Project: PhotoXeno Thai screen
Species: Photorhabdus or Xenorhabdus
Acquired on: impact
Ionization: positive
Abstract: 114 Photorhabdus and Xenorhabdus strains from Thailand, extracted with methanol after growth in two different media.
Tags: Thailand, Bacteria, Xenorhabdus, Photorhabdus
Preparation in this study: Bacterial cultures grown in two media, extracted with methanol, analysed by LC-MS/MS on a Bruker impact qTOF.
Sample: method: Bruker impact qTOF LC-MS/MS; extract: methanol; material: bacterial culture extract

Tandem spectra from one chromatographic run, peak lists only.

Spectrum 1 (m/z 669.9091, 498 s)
102.066=0.488
117.090=0.190
124.080=0.575
133.085=1.000
144.076=0.172
146.093=0.392
155.098=0.171
166.090=0.219
168.107=0.168
177.112=0.667
187.108=0.227
199.126=0.167
221.138=0.224
253.154=0.408
271.165=0.306
329.182=0.510
342.239=0.188
370.233=0.758
371.238=0.148
428.251=0.160
483.317=0.428
596.401=0.142

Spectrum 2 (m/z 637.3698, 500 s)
99.080=0.085
102.066=0.480
117.090=0.150
124.080=0.542
129.101=0.079
133.085=1.000
144.076=0.196
146.093=0.321
155.098=0.217
166.089=0.198
168.107=0.171
177.112=0.505
188.103=0.157
190.120=0.084
199.126=0.117
210.116=0.104
221.138=0.202
232.129=0.123
246.145=0.128
328.187=0.077
370.234=0.167
501.274=0.072

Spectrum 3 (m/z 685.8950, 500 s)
102.067=0.459
117.090=0.177
124.080=0.492
133.085=1.000
144.076=0.228
146.093=0.327
155.099=0.202
166.090=0.167
177.112=0.538
201.123=0.238
214.144=0.195
221.139=0.235
253.155=0.252
267.171=0.198
329.182=0.162
342.239=0.302
343.197=0.554
345.176=0.292
370.234=0.885
384.249=0.396
442.266=0.214
501.275=0.362

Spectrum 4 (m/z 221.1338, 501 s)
104.929=0.040
106.048=0.042
107.072=0.043
109.099=0.042
115.059=0.054
121.028=0.243
123.128=0.043
128.061=0.040
134.955=0.140
138.132=0.042
144.082=0.051
145.089=0.046
146.062=0.137
146.097=0.062
149.023=1.000
150.026=0.095
158.080=0.051
161.943=0.046
162.949=0.064
181.953=0.046
189.069=0.051
191.085=0.057

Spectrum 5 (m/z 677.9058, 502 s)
99.079=0.121
102.066=0.413
117.090=0.193
124.080=0.561
131.070=0.073
133.085=1.000
134.088=0.076
144.077=0.201
146.093=0.409
155.098=0.181
166.090=0.187
168.107=0.202
177.113=0.556
188.103=0.208
190.120=0.080
199.125=0.126
210.116=0.118
221.138=0.235
232.130=0.097
254.143=0.091
265.164=0.089
370.234=0.111

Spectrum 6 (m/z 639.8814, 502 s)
99.079=0.099
102.066=0.568
117.090=0.128
124.080=0.574
131.069=0.070
133.085=1.000
144.076=0.132
146.093=0.366
155.099=0.218
166.090=0.213
168.106=0.183
177.112=0.477
188.103=0.122
190.120=0.124
199.125=0.125
221.139=0.200
232.129=0.082
246.145=0.187
265.165=0.075
267.170=0.099
328.187=0.112
384.249=0.128

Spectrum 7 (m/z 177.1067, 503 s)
101.002=0.139
103.052=0.112
106.064=0.064
115.053=0.104
116.051=0.183
117.057=0.135
118.063=0.096
120.083=0.083
125.008=0.077
128.061=0.108
130.064=0.732
131.070=0.171
132.079=0.181
135.092=0.067
137.031=0.077
144.044=1.000
145.048=0.131
149.023=0.168
158.059=0.116
159.068=0.451
174.091=0.083
175.095=0.089

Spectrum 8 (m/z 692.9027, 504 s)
102.066=0.347
117.090=0.146
124.080=0.472
133.085=1.000
144.076=0.192
146.093=0.405
155.099=0.199
166.090=0.204
168.107=0.170
177.112=0.500
188.103=0.159
201.123=0.307
221.137=0.188
267.170=0.468
285.180=0.367
343.198=0.634
356.254=0.217
370.233=0.190
384.249=0.724
385.252=0.181
442.265=0.203
515.289=0.300

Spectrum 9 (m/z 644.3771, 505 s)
102.066=0.549
117.090=0.161
124.080=0.588
129.102=0.141
133.085=1.000
144.076=0.156
146.093=0.409
155.098=0.220
166.090=0.141
168.107=0.173
177.112=0.508
188.104=0.176
221.138=0.204
246.145=0.373
267.170=0.313
285.181=0.167
300.191=0.224
328.187=0.365
329.186=0.156
384.248=0.372
441.270=0.178
515.289=0.147

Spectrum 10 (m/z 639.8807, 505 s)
102.066=0.491
117.090=0.172
124.080=0.640
129.101=0.263
133.085=1.000
144.076=0.186
146.093=0.422
155.098=0.261
166.090=0.190
168.107=0.195
172.097=0.173
177.112=0.551
199.125=0.155
211.108=0.234
221.139=0.186
246.145=0.182
300.192=0.374
328.187=0.935
329.185=0.233
384.249=0.160
441.270=0.433
554.346=0.198

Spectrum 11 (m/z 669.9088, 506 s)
102.066=0.448
124.080=0.527
129.102=0.207
133.085=1.000
146.093=0.300
155.098=0.160
166.090=0.180
168.107=0.160
177.112=0.537
201.123=0.282
221.139=0.211
239.139=0.160
328.223=0.250
329.181=0.311
343.197=0.538
356.218=0.712
357.220=0.188
370.233=0.353
442.265=0.206
469.301=0.591
483.316=0.236
582.386=0.162

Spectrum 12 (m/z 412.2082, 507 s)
95.084=0.207
100.112=0.085
107.084=0.077
109.100=0.120
121.099=0.090
124.035=0.087
139.023=0.082
142.030=0.121
168.022=0.109
169.135=0.088
171.148=0.079
177.102=0.121
184.027=0.109
188.034=0.173
205.096=0.166
321.192=0.154
345.280=0.201
348.214=1.000
349.217=0.246
392.299=0.144
394.205=0.077
412.212=0.889

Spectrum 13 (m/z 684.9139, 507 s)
102.066=0.517
117.090=0.210
124.080=0.516
129.102=0.153
133.085=1.000
144.076=0.198
146.093=0.347
155.099=0.182
166.090=0.195
168.107=0.227
177.112=0.549
188.104=0.159
217.118=0.260
221.139=0.164
253.155=0.267
271.165=0.167
342.239=0.261
359.193=0.425
370.234=0.791
371.236=0.154
483.317=0.336
681.851=0.271

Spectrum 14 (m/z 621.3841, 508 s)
99.079=0.139
102.066=0.571
117.090=0.102
124.080=0.553
129.102=0.083
133.085=1.000
144.076=0.192
146.093=0.328
155.098=0.232
157.122=0.083
166.090=0.146
168.107=0.168
177.112=0.504
188.103=0.095
190.120=0.098
199.125=0.131
210.116=0.071
221.138=0.198
232.128=0.191
356.215=0.069
370.234=0.169
483.317=0.087

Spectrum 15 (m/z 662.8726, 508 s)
102.066=0.246
117.090=0.138
124.080=0.325
129.101=0.358
133.085=0.725
144.076=0.153
146.093=0.204
155.099=0.161
172.133=0.260
177.112=0.350
182.117=0.160
200.128=0.401
221.138=0.143
239.139=0.471
257.150=0.225
328.222=0.480
329.181=0.247
356.218=1.000
357.222=0.196
487.259=0.346
563.322=0.228
662.880=0.138

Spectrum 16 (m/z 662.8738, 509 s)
102.067=0.113
104.052=0.109
124.080=0.154
129.101=0.346
133.085=0.293
172.133=0.229
177.112=0.157
182.118=0.123
187.108=0.101
200.128=0.346
239.139=0.340
257.149=0.178
328.223=0.442
329.182=0.189
356.218=1.000
357.220=0.174
428.251=0.107
487.258=0.309
563.321=0.260
563.822=0.146
653.874=0.108
662.880=0.139

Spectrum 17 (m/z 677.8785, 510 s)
102.066=0.172
124.080=0.226
129.101=0.270
133.085=0.452
146.093=0.112
172.133=0.158
177.112=0.222
186.149=0.128
200.128=0.180
214.144=0.215
253.154=0.539
271.165=0.278
342.239=0.385
343.198=0.147
345.176=0.136
356.217=0.218
370.233=1.000
371.237=0.184
501.274=0.232
673.871=0.211
674.372=0.128
677.887=0.123

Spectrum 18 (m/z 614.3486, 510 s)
102.066=0.488
117.091=0.179
124.080=0.615
129.101=0.346
133.085=1.000
144.076=0.165
146.094=0.336
155.098=0.296
166.090=0.193
168.107=0.187
172.133=0.281
177.112=0.530
200.128=0.493
221.139=0.184
232.129=0.335
239.139=0.312
328.223=0.357
356.218=0.793
357.220=0.146
487.258=0.248
514.793=0.239
612.482=0.436

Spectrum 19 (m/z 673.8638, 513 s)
102.066=0.158
124.080=0.191
129.102=0.113
133.085=0.406
143.117=0.093
146.093=0.142
177.112=0.198
200.128=0.117
201.123=0.223
214.144=0.093
253.155=0.531
271.165=0.340
342.239=0.292
343.197=0.494
356.218=0.114
370.233=1.000
371.236=0.161
442.265=0.132
483.317=0.384
484.320=0.107
596.401=0.135
673.870=0.123

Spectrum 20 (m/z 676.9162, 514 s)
102.066=0.315
117.090=0.151
124.080=0.390
133.085=0.710
144.077=0.148
146.093=0.282
155.099=0.140
166.090=0.176
177.112=0.408
201.123=0.266
221.139=0.146
253.155=0.559
271.165=0.362
329.182=0.157
342.238=0.295
343.197=0.503
370.233=1.000
371.236=0.185
384.249=0.166
442.266=0.145
483.317=0.420
596.400=0.175

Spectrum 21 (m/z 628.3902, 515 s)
99.080=0.079
102.066=0.474
117.090=0.125
124.080=0.538
131.069=0.072
133.085=1.000
134.088=0.062
144.076=0.143
146.093=0.357
155.099=0.186
166.090=0.162
168.107=0.154
177.112=0.437
188.103=0.130
190.119=0.103
199.125=0.111
221.138=0.179
232.129=0.134
243.151=0.067
246.144=0.058
265.165=0.069
384.249=0.077

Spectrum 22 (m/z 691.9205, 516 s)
102.066=0.407
117.090=0.147
124.080=0.535
133.085=1.000
144.076=0.242
146.093=0.385
155.098=0.178
157.122=0.116
166.090=0.229
168.107=0.179
177.112=0.493
188.103=0.195
199.126=0.125
210.116=0.133
221.138=0.225
253.154=0.118
267.170=0.142
343.198=0.126
359.192=0.150
370.234=0.161
384.248=0.221
497.333=0.136

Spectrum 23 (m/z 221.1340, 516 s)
102.044=0.089
105.045=0.075
116.057=0.098
117.069=0.138
118.923=0.125
119.000=0.082
121.030=0.246
121.945=0.085
127.975=0.079
130.083=0.105
132.043=0.111
134.956=0.148
146.058=0.121
147.066=0.089
147.092=0.085
149.023=1.000
149.134=0.151
150.028=0.190
155.070=0.079
162.948=0.180
179.088=0.098
191.086=0.079

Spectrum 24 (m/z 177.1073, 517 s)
95.083=0.057
101.003=0.349
102.996=0.061
103.051=0.077
116.049=0.204
117.055=0.109
120.065=0.065
120.084=0.065
122.093=0.063
128.061=0.166
130.063=0.315
131.072=0.113
134.961=0.065
143.071=0.063
144.044=1.000
145.044=0.073
147.094=0.059
149.020=0.067
155.065=0.079
159.070=0.420
160.072=0.073
175.032=0.069

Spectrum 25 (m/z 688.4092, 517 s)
99.079=0.109
102.066=0.744
117.090=0.155
124.080=0.703
131.070=0.110
133.085=1.000
144.077=0.234
146.093=0.355
155.099=0.177
166.090=0.209
168.106=0.116
177.112=0.436
188.103=0.164
201.123=0.109
203.102=0.114
210.116=0.112
253.154=0.172
267.171=0.263
285.179=0.140
359.193=0.132
370.233=0.144
384.249=0.267

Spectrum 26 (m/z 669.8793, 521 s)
102.067=0.542
117.090=0.383
124.080=0.692
133.085=1.000
144.076=0.225
146.093=0.380
155.098=0.269
166.090=0.214
168.107=0.159
177.112=0.667
188.103=0.214
200.128=0.176
221.139=0.204
253.154=0.769
271.165=0.305
329.182=0.224
342.238=0.222
370.233=0.731
371.236=0.158
570.329=0.183
665.865=0.240
666.368=0.159

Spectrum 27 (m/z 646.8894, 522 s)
99.079=0.155
102.066=0.488
117.090=0.193
124.080=0.536
133.085=1.000
144.076=0.243
146.093=0.351
155.098=0.207
157.123=0.093
166.090=0.213
168.107=0.147
177.112=0.477
188.103=0.152
210.116=0.091
221.138=0.148
225.123=0.260
243.134=0.180
314.207=0.175
342.202=0.429
356.217=0.093
455.287=0.180
561.350=0.091

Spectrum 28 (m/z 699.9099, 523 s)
99.079=0.215
102.066=0.439
115.075=0.107
117.090=0.278
124.080=0.403
133.085=1.000
144.077=0.262
146.093=0.386
155.099=0.232
157.122=0.143
166.090=0.205
168.107=0.121
177.112=0.510
188.103=0.156
199.125=0.088
221.137=0.200
232.129=0.138
267.171=0.109
343.198=0.092
384.249=0.178
695.892=0.229
696.387=0.143

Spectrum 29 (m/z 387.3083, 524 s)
95.085=0.308
97.099=0.039
107.085=0.033
109.100=0.131
121.101=0.067
123.091=0.078
123.116=0.081
133.078=0.032
135.116=0.043
136.975=0.031
149.131=0.031
151.086=1.000
152.090=0.112
166.053=0.066
179.082=0.184
196.108=0.140
197.093=0.039
197.112=0.037
208.108=0.058
308.222=0.035
326.231=0.033
360.788=0.031

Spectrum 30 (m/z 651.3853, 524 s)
99.079=0.087
102.066=0.522
115.075=0.093
117.090=0.154
124.080=0.500
131.070=0.097
133.085=1.000
134.088=0.079
144.076=0.211
146.093=0.273
154.086=0.069
155.098=0.126
157.123=0.078
166.090=0.168
168.107=0.070
177.112=0.338
188.104=0.107
221.139=0.068
225.124=0.092
232.128=0.069
243.133=0.068
342.201=0.105
